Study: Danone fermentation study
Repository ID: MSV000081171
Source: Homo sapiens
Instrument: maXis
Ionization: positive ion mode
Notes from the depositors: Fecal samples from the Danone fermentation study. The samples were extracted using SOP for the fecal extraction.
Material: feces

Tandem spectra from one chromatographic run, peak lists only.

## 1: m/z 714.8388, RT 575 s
big peaks [> 50 %]: 414.4583
mid-size peaks [10–50 %]: 339.3975 / 415.4663 / 711.8026 / 714.8315
small peaks [≤ 10 %]: 99.1178 / 145.1579 / 159.1808 / 161.1949 / 215.2625 / 227.2644 / 243.2725 / 321.3782 / 401.3905 / 414.4155 / 432.4859 / 697.8242 / 711.7550 / 712.8179

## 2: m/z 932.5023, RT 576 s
big peaks [> 50 %]: 932.5023
mid-size peaks [10–50 %]: 929.5220 / 930.0222 / 930.5261
small peaks [≤ 10 %]: 87.0773 / 99.1171 / 117.1355 / 157.1816 / 175.2006 / 273.2928 / 302.3239 / 331.3394 / 389.4022 / 447.4633 / 505.5289 / 563.5911 / 564.5991 / 621.6544 / 679.7197 / 680.7277 / 737.7840 / 738.7899 / 795.8466 / 796.8486 / 853.9041 / 854.9138 / 911.9706 / 912.9809 / 928.5056 / 929.0135

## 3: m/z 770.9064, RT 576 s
big peaks [> 50 %]: 572.7604 / 590.7764 / 591.7817 / 752.8881 / 753.8964
mid-size peaks [10–50 %]: 262.3205 / 573.7627 / 574.7645 / 592.7803 / 752.8049 / 754.8977 / 767.8461
small peaks [≤ 10 %]: 81.0593 / 87.0720 / 99.1205 / 115.1197 / 117.1364 / 135.1702 / 175.2029 / 233.2615 / 244.2571 / 251.2727 / 264.7794 / 280.2965 / 331.3474 / 485.4722 / 489.4995 / 560.7539 / 561.7809 / 573.7039 / 575.7654 / 608.7907 / 767.8884 / 768.8222

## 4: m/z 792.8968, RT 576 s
big peaks [> 50 %]: 792.8989
small peaks [≤ 10 %]: 82.0664 / 87.0755 / 89.0941 / 101.1082 / 115.1232 / 117.1355 / 157.1813 / 167.1478 / 168.1664 / 175.1979 / 206.2215 / 225.2253 / 262.3058 / 272.2592 / 354.3534 / 385.3787 / 387.3456 / 427.4720 / 477.5113 / 505.4973 / 627.3924 / 631.7971 / 747.7767 / 748.7810 / 788.8342 / 788.8695 / 788.9134 / 789.4000 / 789.8438 / 789.8882 / 790.3271 / 790.7748 / 790.8237 / 790.8640

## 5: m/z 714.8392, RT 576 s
big peaks [> 50 %]: 414.4576
mid-size peaks [10–50 %]: 339.3961 / 415.4609 / 711.8242
small peaks [≤ 10 %]: 133.1545 / 135.1708 / 159.1710 / 161.1911 / 187.2217 / 189.2024 / 199.2236 / 211.2274 / 212.2054 / 215.2650 / 318.3351 / 321.3801 / 322.3875 / 432.4749 / 696.8093 / 712.0964 / 712.4095 / 712.7264 / 712.7773 / 712.8445

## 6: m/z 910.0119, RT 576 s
big peaks [> 50 %]: 117.1354 / 175.1994 / 233.2626
mid-size peaks [10–50 %]: 87.0765 / 99.1178 / 101.1340 / 108.1270 / 115.1196 / 137.1590 / 157.1825 / 195.2192 / 204.2331 / 215.2410 / 233.7650 / 262.2949 / 262.7993 / 287.2950 / 291.3275 / 320.3631 / 349.3936 / 350.3987 / 407.4586 / 425.4717 / 465.5147 / 475.4660 / 533.5338 / 541.6037 / 649.6578 / 657.7217 / 795.8468 / 908.0009 / 908.4826
small peaks [≤ 10 %]: 81.0647 / 176.2039 / 177.1966 / 258.2628

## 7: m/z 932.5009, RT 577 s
big peaks [> 50 %]: 932.5027
mid-size peaks [10–50 %]: 929.5222 / 930.0240 / 930.5268
small peaks [≤ 10 %]: 87.0759 / 99.1173 / 117.1352 / 175.2006 / 186.1938 / 273.2924 / 389.3998 / 447.4645 / 505.5278 / 563.5891 / 621.6559 / 622.6620 / 679.7155 / 737.7820 / 795.8462 / 796.8557 / 853.9131 / 854.9124 / 911.9677 / 921.5051 / 928.5399

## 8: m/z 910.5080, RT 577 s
big peaks [> 50 %]: 101.1344 / 117.1350 / 175.1993 / 233.2642 / 291.3307
mid-size peaks [10–50 %]: 87.0759 / 99.1171 / 108.1262 / 115.1198 / 116.1243 / 137.1614 / 157.1827 / 159.1952 / 195.2197 / 204.2301 / 233.7719 / 251.2825 / 262.2949 / 262.7996 / 349.3954 / 350.4072 / 367.4061 / 407.4558 / 483.5409 / 541.5970 / 907.9744 / 908.9760
small peaks [≤ 10 %]: 465.5214 / 505.5308 / 533.5458 / 581.6437 / 599.6512 / 853.9219 / 894.4812 / 905.9959 / 908.9466

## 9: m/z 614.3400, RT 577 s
big peaks [> 50 %]: 108.1264 / 117.1349 / 175.1999
mid-size peaks [10–50 %]: 87.0763 / 99.1185 / 115.1202 / 137.1573 / 157.1815 / 166.1886 / 176.8638 / 185.1869 / 186.1981 / 195.2175 / 195.8782 / 204.2339 / 215.2329 / 233.2647 / 234.2673 / 262.2940 / 291.3263 / 309.3488 / 313.3162 / 331.3431 / 337.3609 / 389.3971 / 447.4614 / 505.5217 / 563.5888 / 612.1177 / 612.6428
small peaks [≤ 10 %]: 79.0961 / 81.0611 / 273.2849 / 302.3258 / 398.4324 / 611.6246

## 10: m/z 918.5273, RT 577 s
big peaks [> 50 %]: 99.1179 / 117.1355 / 175.2006 / 244.2602 / 273.2923 / 302.3256 / 331.3517 / 389.3998 / 447.4639 / 505.5280 / 563.5927 / 621.6556 / 679.7184 / 737.7806 / 795.8444 / 853.9186 / 916.9722
mid-size peaks [10–50 %]: 87.0776 / 101.1334 / 115.1189 / 157.1812 / 159.1979 / 186.1955 / 215.2271 / 233.2659 / 244.7667 / 273.7915 / 291.3278 / 302.8264 / 360.3874 / 619.6356 / 622.6614 / 680.7180 / 738.7810 / 796.8516 / 911.9799

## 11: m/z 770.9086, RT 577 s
big peaks [> 50 %]: 87.0771 / 117.1352 / 572.7526 / 590.7708 / 752.8821 / 753.8953
mid-size peaks [10–50 %]: 87.0583 / 88.0819 / 99.1184 / 101.1100 / 108.1256 / 157.1792 / 165.1514 / 166.2008 / 175.1995 / 184.1414 / 186.1940 / 215.2465 / 233.2644 / 244.2710 / 261.2688 / 268.7673 / 417.4148 / 485.4756 / 505.5259 / 560.7469 / 573.7492 / 574.7803 / 591.7706 / 619.6584 / 761.7979 / 767.7649 / 767.8287 / 767.8937 / 768.4890 / 768.8219

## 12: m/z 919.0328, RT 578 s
big peaks [> 50 %]: 101.1345 / 117.1353 / 175.1997 / 244.2617 / 273.2915 / 302.3223 / 447.4677 / 505.5280 / 563.5892 / 621.6551 / 679.7172 / 737.7817 / 795.8451 / 916.9740 / 917.4750
mid-size peaks [10–50 %]: 87.0768 / 99.1181 / 115.1197 / 118.1392 / 157.1834 / 159.1981 / 186.1953 / 215.2285 / 233.2660 / 244.7626 / 273.7944 / 302.8245 / 331.3528 / 360.3885 / 389.4001 / 418.4491 / 622.6563 / 738.7850 / 796.8546 / 853.9132 / 911.9738

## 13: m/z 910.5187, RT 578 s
big peaks [> 50 %]: 117.1345 / 175.2008 / 233.2634 / 262.2967 / 291.3296
mid-size peaks [10–50 %]: 87.0764 / 99.1187 / 101.1343 / 108.1264 / 115.1185 / 137.1584 / 157.1834 / 166.1898 / 173.1896 / 204.2334 / 215.2467 / 217.2646 / 291.8334 / 320.3645 / 329.3732 / 349.3915 / 349.8919 / 367.4067 / 407.4563 / 465.5193 / 475.0091 / 475.4660 / 483.5500 / 533.5316 / 541.5892 / 599.6480 / 657.7327 / 738.8542 / 773.8528 / 907.9833
small peaks [≤ 10 %]: 408.4599

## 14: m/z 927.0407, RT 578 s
big peaks [> 50 %]: 117.1359 / 389.4020 / 447.4600 / 505.5280 / 563.5925 / 621.6557 / 679.7172 / 737.7819 / 795.8461 / 853.9083
mid-size peaks [10–50 %]: 81.0629 / 87.0766 / 99.1179 / 157.1653 / 157.1820 / 175.2009 / 186.1957 / 233.2647 / 244.2607 / 273.2927 / 302.3292 / 313.3213 / 331.3445 / 448.4665 / 506.5302 / 564.5936 / 622.6634 / 680.7263 / 738.7827 / 796.8511 / 854.9164 / 911.9691 / 912.9822 / 922.3660 / 923.3658 / 927.0490

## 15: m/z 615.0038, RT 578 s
big peaks [> 50 %]: 108.1262 / 117.1355
mid-size peaks [10–50 %]: 87.0770 / 99.1168 / 115.1187 / 137.1596 / 157.1801 / 160.2009 / 166.1910 / 175.1991 / 176.2047 / 186.1946 / 195.2251 / 195.8803 / 196.2195 / 215.2323 / 224.2552 / 224.7577 / 233.2631 / 234.2693 / 244.2586 / 273.7916 / 291.3278 / 293.3158 / 302.3230 / 351.8734 / 389.4017 / 447.4596 / 505.5338 / 563.5853 / 611.6290 / 611.6979 / 612.1299 / 612.6465 / 612.7016 / 613.1494

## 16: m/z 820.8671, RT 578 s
big peaks [> 50 %]: 820.8671
mid-size peaks [10–50 %]: 81.0611 / 99.1179 / 157.1815 / 816.9204 / 818.3935 / 818.8890
small peaks [≤ 10 %]: 101.1326 / 117.1353 / 158.1854 / 166.1919 / 175.2021 / 215.2441 / 235.2516 / 337.2533 / 371.3737 / 429.4466 / 496.5133 / 621.6561 / 630.3674 / 651.7493 / 764.4258 / 764.4764 / 764.8117 / 765.1334 / 765.5003 / 765.8005 / 769.3290 / 797.8218 / 797.8539 / 798.3565 / 798.8499 / 817.3824 / 817.9069 / 819.2488 / 819.3663

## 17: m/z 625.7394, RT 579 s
big peaks [> 50 %]: 625.7398
mid-size peaks [10–50 %]: 117.1362 / 186.1943 / 244.2579 / 247.9233 / 267.2799 / 273.2924 / 331.3365 / 380.3895 / 389.3984 / 409.4211 / 447.4642 / 505.5324 / 563.5903 / 621.6560
small peaks [≤ 10 %]: 81.0629 / 99.1170 / 101.1335 / 157.1664 / 175.2022 / 215.2294 / 228.9053 / 233.2633 / 244.7640 / 248.2575 / 286.9690 / 287.3062 / 305.9884 / 325.3390 / 380.8943 / 438.4543 / 448.4667 / 467.4864 / 496.5183 / 622.6649

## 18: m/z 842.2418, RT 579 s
big peaks [> 50 %]: 842.2313
mid-size peaks [10–50 %]: 87.0771 / 117.1349 / 839.9655 / 840.2542 / 840.5829
small peaks [≤ 10 %]: 99.1176 / 157.1815 / 215.2285 / 233.2644 / 305.9905 / 337.2391 / 344.7127 / 379.3883 / 380.4011 / 383.4006 / 409.4245 / 438.4582 / 496.5065 / 497.0172 / 554.5768 / 583.6122 / 584.6227 / 603.6439 / 641.6700 / 670.7106 / 679.7202 / 757.7588 / 795.8430 / 824.9600 / 838.9093 / 839.2557 / 839.5585 / 839.8899

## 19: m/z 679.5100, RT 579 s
big peaks [> 50 %]: 337.2335 / 365.2756
mid-size peaks [10–50 %]: 338.2369 / 366.2792 / 677.6689
small peaks [≤ 10 %]: 677.7504

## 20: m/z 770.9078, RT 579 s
big peaks [> 50 %]: 590.7742 / 752.8905 / 753.8944
mid-size peaks [10–50 %]: 87.0768 / 117.1374 / 560.7569 / 572.7601 / 573.7664 / 574.7750 / 591.7878 / 754.9024 / 767.8885
small peaks [≤ 10 %]: 79.0832 / 121.1440 / 157.1820 / 175.1985 / 195.2239 / 215.2238 / 323.7014 / 562.7634 / 592.7940 / 608.7979 / 609.7961 / 737.7806 / 766.7837 / 767.8170 / 768.8306 / 768.8833 / 768.9183 / 770.8965

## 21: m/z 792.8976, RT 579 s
big peaks [> 50 %]: 792.8971
small peaks [≤ 10 %]: 96.1262 / 101.1375 / 102.0481 / 162.2078 / 201.1179 / 215.1670 / 217.2586 / 256.2162 / 291.3201 / 311.3415 / 319.2838 / 337.2300 / 370.3298 / 377.3858 / 389.3980 / 446.3880 / 482.4878 / 587.5073 / 623.6967 / 624.7017 / 628.1534 / 630.7853 / 736.7783 / 747.7745 / 750.8012 / 788.8399 / 788.8943 / 789.3546 / 789.8390 / 789.9155 / 790.5555 / 790.8970

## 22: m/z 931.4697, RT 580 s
big peaks [> 50 %]: 929.5173 / 931.4780
mid-size peaks [10–50 %]: 87.0771 / 117.1351 / 447.4658 / 505.5241 / 563.5928 / 621.6574 / 679.7179 / 737.7816 / 795.8484 / 853.9084 / 928.4951 / 929.0002
small peaks [≤ 10 %]: 99.1178 / 157.1801 / 175.1984 / 233.2619 / 389.4057 / 448.4665 / 506.5355 / 564.6009 / 622.6650 / 680.7223 / 738.7858 / 796.8535 / 854.9141 / 907.9582 / 908.4667 / 911.9863 / 912.9747 / 921.5117 / 927.5426 / 928.0466

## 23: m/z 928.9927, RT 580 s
big peaks [> 50 %]: 87.0763 / 447.4651 / 563.5880 / 621.6556 / 679.7233 / 737.7829 / 795.8442 / 928.9946
mid-size peaks [10–50 %]: 99.1177 / 101.1333 / 115.1188 / 117.1353 / 157.1792 / 175.1974 / 197.1900 / 233.2605 / 389.4077 / 505.5267 / 506.5348 / 564.5914 / 622.6642 / 680.7442 / 738.7969 / 792.9063 / 796.8517 / 853.9102 / 854.9249 / 908.4670 / 911.9755 / 912.9711 / 926.0223 / 926.5129 / 927.0322

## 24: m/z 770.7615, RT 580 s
big peaks [> 50 %]: 262.3036 / 590.6616 / 752.7478 / 753.7521
mid-size peaks [10–50 %]: 117.1124 / 250.3025 / 263.3060 / 280.3169 / 572.6479 / 591.6668
small peaks [≤ 10 %]: 245.2767 / 328.3856 / 573.6592 / 574.6721 / 592.6700 / 608.6785 / 754.7518 / 767.7365 / 768.7581

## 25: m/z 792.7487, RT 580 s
big peaks [> 50 %]: 792.7458
small peaks [≤ 10 %]: 87.0607 / 101.0917 / 123.0464 / 163.1442 / 200.1568 / 209.1641 / 229.1917 / 233.2304 / 251.1811 / 261.1509 / 262.3039 / 264.2426 / 367.6558 / 376.3929 / 377.3820 / 442.4278 / 449.1498 / 450.3852 / 482.4038 / 483.3963 / 620.5667 / 623.5778 / 624.5723 / 695.0856 / 740.6414 / 747.6484 / 762.6125 / 777.1780 / 787.6121 / 788.6741 / 789.0165 / 789.2017 / 789.6882 / 790.6113 / 790.7287

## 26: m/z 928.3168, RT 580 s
big peaks [> 50 %]: 679.5916 / 907.7921 / 928.3139
mid-size peaks [10–50 %]: 81.0474 / 87.0606 / 117.1140 / 157.1516 / 175.1653 / 233.2173 / 234.2239 / 291.2690 / 389.3232 / 445.3640 / 447.3748 / 448.3837 / 505.4326 / 506.4346 / 563.4875 / 564.4849 / 621.5396 / 622.5382 / 680.5978 / 735.6227 / 737.6396 / 738.6404 / 792.7460 / 795.7001 / 796.7020 / 853.7437 / 854.7458 / 908.2915 / 908.7935 / 911.8027 / 921.3278 / 925.8480 / 926.3284

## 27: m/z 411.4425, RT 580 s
big peaks [> 50 %]: 411.4414
mid-size peaks [10–50 %]: 81.0850 / 97.0830 / 175.1406
small peaks [≤ 10 %]: 83.1001 / 95.1046 / 97.1201 / 105.0886 / 109.0882 / 109.1241 / 133.1316 / 137.1826 / 155.1191 / 157.1365 / 158.1828 / 161.1300 / 163.1467 / 164.1823 / 165.0472 / 171.1532 / 177.1885 / 193.2331 / 193.8096 / 204.1800 / 243.2189 / 255.2593 / 259.0445 / 325.3956 / 327.3464 / 345.2527 / 367.3345 / 394.4324 / 403.2552 / 408.4442 / 409.1756 / 409.3654

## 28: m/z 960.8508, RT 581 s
big peaks [> 50 %]: 960.8481
mid-size peaks [10–50 %]: 792.7481 / 958.3710 / 958.8715
small peaks [≤ 10 %]: 115.0961 / 157.1354 / 175.1732 / 244.2183 / 255.2834 / 291.2745 / 311.2402 / 337.1723 / 387.3102 / 447.3741 / 503.4205 / 505.4400 / 563.4893 / 737.6420 / 793.6785 / 793.7532 / 794.7713 / 795.6908 / 874.7578 / 911.7817 / 931.3033 / 931.8182 / 932.3298 / 938.8308 / 950.3917 / 956.7817 / 956.9152 / 957.1392 / 957.3635 / 957.8483 / 958.1677 / 958.5217

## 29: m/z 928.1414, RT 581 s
big peaks [> 50 %]: 928.1418
mid-size peaks [10–50 %]: 81.0296 / 87.0435 / 99.0802 / 117.0894 / 175.1329 / 273.1876 / 447.2982 / 505.3380 / 563.3729 / 621.4192 / 737.5027 / 795.5463 / 907.6150 / 908.1188 / 911.6282 / 921.1686 / 925.6682 / 926.1604
small peaks [≤ 10 %]: 101.0948 / 157.1024 / 233.1752 / 389.2531 / 476.3346 / 622.4224 / 679.4673 / 680.4637 / 738.5018 / 854.5830 / 908.6212 / 920.6565 / 924.2122

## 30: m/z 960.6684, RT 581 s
big peaks [> 50 %]: 960.6660
mid-size peaks [10–50 %]: 792.5940 / 957.6862 / 958.1789 / 958.6807
small peaks [≤ 10 %]: 87.0437 / 117.0907 / 175.1334 / 186.1272 / 233.1783 / 255.2331 / 313.1960 / 337.1061 / 338.1103 / 448.2937 / 505.3316 / 563.3716 / 621.4244 / 679.4617 / 680.4636 / 737.4943 / 738.5081 / 793.5957 / 794.6018 / 795.5430 / 874.5931 / 911.6685 / 931.6471 / 931.8096 / 932.1306 / 956.6791 / 956.7151 / 957.1506 / 957.1977 / 957.9775 / 958.3347
